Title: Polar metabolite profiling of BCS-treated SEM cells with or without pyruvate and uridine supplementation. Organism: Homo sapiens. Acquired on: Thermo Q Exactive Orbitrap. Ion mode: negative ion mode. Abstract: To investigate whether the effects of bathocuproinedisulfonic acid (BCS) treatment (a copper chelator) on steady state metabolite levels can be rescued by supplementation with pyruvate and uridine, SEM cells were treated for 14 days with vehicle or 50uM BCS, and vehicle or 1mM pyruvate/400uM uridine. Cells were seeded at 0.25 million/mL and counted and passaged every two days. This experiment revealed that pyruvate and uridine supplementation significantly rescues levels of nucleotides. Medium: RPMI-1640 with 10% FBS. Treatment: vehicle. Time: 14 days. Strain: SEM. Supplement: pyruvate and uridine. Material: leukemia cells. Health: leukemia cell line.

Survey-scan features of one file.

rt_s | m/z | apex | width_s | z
1085 | 203.987 | 4.2e5 | 25 | -
1085 | 878.215 | 4.1e5 | 9 | -
1085 | 182.989 | 3.3e5 | 34 | -
1085 | 334.917 | 3.0e5 | 13 | -
1085 | 400.896 | 3.0e5 | 10 | -
1085 | 720.769 | 2.1e5 | 19 | -
1085 | 237.932 | 2.0e5 | 13 | -
1085 | 242.947 | 2.0e5 | 6 | -
1085 | 971.693 | 2.0e5 | 6 | -
1085 | 454.351 | 1.9e5 | 13 | 2
1085 | 185.976 | 1.8e5 | 28 | -
1085 | 694.804 | 1.7e5 | 15 | -
1085 | 165.973 | 1.7e5 | 16 | -
1085 | 246.942 | 1.7e5 | 15 | -
1085 | 286.974 | 1.4e5 | 9 | -
1085 | 230.947 | 1.3e5 | 22 | -
1085 | 412.886 | 1.3e5 | 4 | -
1085 | 87.974 | 1.1e5 | 9 | -
1085 | 72.535 | 1.1e5 | 7 | -
1085 | 191.950 | 1.1e5 | 9 | -
1085 | 481.887 | 1.0e5 | 9 | -
1085 | 469.857 | 9.3e4 | 6 | -
1085 | 115.001 | 7.4e4 | 10 | -
1085 | 540.820 | 6.1e4 | 10 | -
1085 | 246.981 | 5.3e4 | 6 | -
1086 | 666.783 | 4.4e5 | 19 | -
1086 | 654.793 | 1.8e5 | 21 | -
1086 | 334.854 | 1.6e5 | 25 | -
1086 | 334.863 | 1.5e5 | 8 | -
1086 | 648.120 | 9.1e4 | 15 | -
1086 | 96.988 | 1.2e6 | 32 | -
1086 | 772.250 | 6.4e5 | 19 | -
1086 | 931.697 | 5.7e5 | 19 | -
1086 | 983.678 | 4.6e5 | 19 | -
1086 | 162.953 | 4.2e5 | 18 | -
1086 | 99.006 | 3.6e5 | 28 | -
1086 | 560.818 | 3.5e5 | 19 | -
1086 | 124.001 | 2.7e5 | 21 | -
1086 | 580.814 | 2.0e5 | 11 | -
1086 | 229.025 | 2.0e5 | 11 | -
1086 | 163.015 | 1.9e5 | 15 | -
1086 | 73.978 | 1.6e5 | 6 | -
1086 | 248.895 | 1.6e5 | 13 | -
1086 | 984.178 | 1.5e5 | 7 | -
1086 | 885.729 | 1.5e5 | 7 | -
1086 | 163.994 | 1.2e5 | 29 | -
1086 | 401.081 | 1.2e5 | 6 | -
1086 | 674.301 | 1.2e5 | 10 | -
1086 | 338.930 | 1.0e5 | 13 | -
1086 | 403.878 | 9.9e4 | 23 | -
1086 | 561.320 | 6.2e4 | 11 | -
1088 | 614.804 | 4.3e5 | 22 | -
1088 | 633.798 | 3.5e5 | 16 | -
1088 | 296.908 | 8.7e5 | 24 | -
1088 | 789.408 | 8.3e5 | 19 | -
1088 | 480.852 | 7.1e5 | 22 | -
1088 | 754.087 | 6.8e5 | 16 | -
1088 | 873.383 | 5.6e5 | 18 | -
1088 | 792.246 | 5.4e5 | 18 | -
1088 | 825.230 | 5.2e5 | 18 | -
1088 | 895.373 | 4.0e5 | 23 | -
1088 | 123.971 | 3.7e5 | 31 | -
1088 | 726.779 | 3.6e5 | 18 | -
1088 | 803.073 | 3.4e5 | 12 | -
1088 | 931.363 | 1.5e5 | 6 | -
1088 | 874.050 | 1.4e5 | 10 | -
1088 | 667.285 | 1.2e5 | 17 | -
1088 | 123.003 | 1.2e5 | 23 | -
1088 | 205.974 | 9.6e4 | 9 | -
1088 | 369.386 | 7.7e4 | 5 | -
1088 | 349.389 | 7.5e4 | 6 | -
1089 | 144.975 | 1.2e6 | 31 | -
1089 | 613.301 | 4.9e5 | 18 | -
1089 | 162.967 | 4.4e5 | 19 | -
1089 | 122.962 | 1.9e5 | 7 | -
1089 | 699.777 | 1.6e5 | 12 | -
1089 | 363.886 | 1.2e5 | 27 | -
1089 | 375.923 | 1.2e5 | 23 | -
1089 | 284.958 | 1.0e5 | 19 | -
1089 | 392.938 | 6.4e4 | 12 | -
1089 | 641.778 | 5.5e4 | 9 | -
1091 | 697.443 | 6.6e4 | 6 | -
1091 | 440.810 | 6.2e4 | 7 | -
1091 | 162.953 | 4.0e5 | 15 | -
1091 | 269.928 | 3.4e5 | 25 | -
1091 | 124.972 | 3.3e5 | 26 | -
1091 | 400.840 | 2.6e5 | 9 | -
1091 | 311.938 | 1.7e5 | 8 | -
1091 | 228.839 | 1.7e5 | 8 | -
1091 | 162.905 | 1.7e5 | 9 | -
1091 | 229.021 | 1.4e5 | 9 | -
1091 | 478.857 | 1.0e5 | 14 | -
1091 | 295.037 | 1.0e5 | 19 | -
1091 | 82.087 | 9.4e4 | 6 | -
1091 | 386.881 | 8.7e4 | 7 | -
1091 | 527.830 | 8.2e4 | 4 | -
1091 | 523.865 | 8.1e4 | 9 | -
1091 | 355.902 | 8.0e4 | 9 | -
1091 | 590.813 | 7.4e4 | 6 | -
1091 | 401.076 | 6.2e4 | 12 | -
1092 | 295.042 | 5.3e4 | 12 | -
1092 | 417.903 | 1.8e5 | 19 | 1
1092 | 228.947 | 1.6e5 | 6 | -
1092 | 138.999 | 1.5e5 | 28 | -
1092 | 162.969 | 1.4e5 | 10 | -
1092 | 84.991 | 1.3e5 | 16 | -
1092 | 754.422 | 1.1e5 | 6 | -
1092 | 832.744 | 1.1e5 | 6 | -
1092 | 222.915 | 1.0e5 | 10 | -
1092 | 101.989 | 9.8e4 | 10 | -
1092 | 249.171 | 9.7e4 | 12 | -
1092 | 895.708 | 9.7e4 | 6 | 3
1092 | 352.945 | 8.8e4 | 11 | -
1092 | 294.770 | 8.0e4 | 13 | -
1092 | 458.909 | 7.2e4 | 25 | -
1092 | 760.763 | 6.7e4 | 7 | -
1093 | 272.946 | 5.5e4 | 4 | -
1094 | 168.962 | 1.8e5 | 12 | -
1094 | 840.762 | 9.7e4 | 6 | -
1094 | 314.919 | 8.7e4 | 6 | -
1095 | 102.990 | 1.1e5 | 10 | -
1095 | 71.013 | 9.8e4 | 9 | -
1095 | 335.398 | 7.9e4 | 9 | -
1095 | 73.978 | 7.8e4 | 6 | -
1095 | 188.956 | 7.7e4 | 9 | -
1095 | 359.892 | 5.3e4 | 4 | -
1097 | 266.929 | 1.3e5 | 25 | -
1097 | 228.841 | 1.2e5 | 5 | -
1097 | 412.886 | 1.2e5 | 9 | -
1097 | 136.983 | 1.1e5 | 10 | -
1097 | 154.947 | 1.0e5 | 10 | -
1097 | 122.931 | 9.1e4 | 9 | -
1097 | 115.003 | 6.5e4 | 6 | -
1097 | 328.879 | 5.8e4 | 6 | -
1097 | 335.016 | 5.5e4 | 4 | -
1098 | 262.907 | 9.3e4 | 10 | -
1098 | 112.988 | 6.2e4 | 6 | -
1098 | 240.950 | 5.9e4 | 7 | -
1100 | 162.954 | 1.5e5 | 10 | -
1100 | 306.922 | 1.2e5 | 30 | -
1100 | 163.017 | 9.1e4 | 7 | -
1100 | 189.009 | 5.6e4 | 9 | -
1101 | 200.957 | 1.2e5 | 19 | -
1101 | 93.019 | 8.3e4 | 50 | -
1101 | 101.989 | 5.9e4 | 9 | -
1101 | 313.917 | 5.7e4 | 10 | -
1101 | 409.357 | 5.4e4 | 8 | -
1103 | 355.873 | 2.9e5 | 9 | 1
1103 | 375.869 | 1.9e5 | 9 | -
1103 | 832.714 | 1.7e5 | 6 | -
1103 | 673.770 | 1.6e5 | 9 | 1
1103 | 746.746 | 1.2e5 | 7 | -
1103 | 799.730 | 1.1e5 | 7 | -
1103 | 852.715 | 8.6e4 | 6 | -
1103 | 808.063 | 8.5e4 | 6 | -
1103 | 938.679 | 7.4e4 | 6 | -
1104 | 408.855 | 3.1e5 | 11 | 1
1104 | 461.837 | 6.2e4 | 8 | -
1104 | 456.834 | 6.3e5 | 10 | -
1104 | 116.928 | 4.8e5 | 20 | -
1104 | 522.805 | 4.1e5 | 10 | 1
1104 | 628.773 | 3.3e5 | 8 | 1
1104 | 840.706 | 2.4e5 | 9 | -
1104 | 734.737 | 2.3e5 | 9 | -
1104 | 640.782 | 1.8e5 | 6 | -
1104 | 620.785 | 1.3e5 | 8 | -
1104 | 946.670 | 1.3e5 | 9 | -
1104 | 779.735 | 1.3e5 | 8 | -
1104 | 693.765 | 1.2e5 | 8 | 1
1104 | 726.751 | 1.2e5 | 10 | -
1104 | 668.765 | 8.0e4 | 9 | -
1104 | 134.986 | 6.3e4 | 14 | -
1104 | 117.929 | 5.4e4 | 15 | -
1105 | 416.842 | 1.1e6 | 9 | -
1105 | 562.800 | 2.4e5 | 11 | -
1105 | 418.839 | 8.1e4 | 9 | -
1106 | 567.802 | 1.3e5 | 8 | -
1106 | 681.756 | 1.1e5 | 6 | 1
1106 | 648.769 | 8.7e4 | 6 | -
1106 | 156.943 | 7.6e4 | 20 | -
1106 | 432.873 | 6.2e4 | 11 | -
1107 | 383.856 | 5.6e4 | 6 | -
1107 | 286.916 | 1.5e5 | 10 | -
1107 | 750.715 | 1.4e5 | 6 | -
1107 | 856.679 | 1.2e5 | 6 | -
1107 | 326.909 | 1.1e5 | 11 | -
1107 | 392.881 | 9.9e4 | 9 | -
1107 | 288.895 | 6.8e4 | 9 | -
1107 | 689.743 | 6.4e4 | 3 | -
1107 | 272.900 | 5.4e4 | 11 | -
1108 | 472.808 | 3.1e5 | 8 | -
1108 | 538.779 | 2.1e5 | 8 | 1
1108 | 644.747 | 1.4e5 | 7 | 1
1108 | 578.774 | 1.3e5 | 7 | -
1108 | 284.898 | 8.4e4 | 9 | -
1108 | 363.860 | 7.9e4 | 6 | -
1108 | 417.844 | 5.8e4 | 9 | -
1109 | 432.816 | 5.5e5 | 8 | 1
1109 | 80.965 | 3.3e5 | 85 | -
1109 | 424.829 | 1.1e5 | 7 | 1
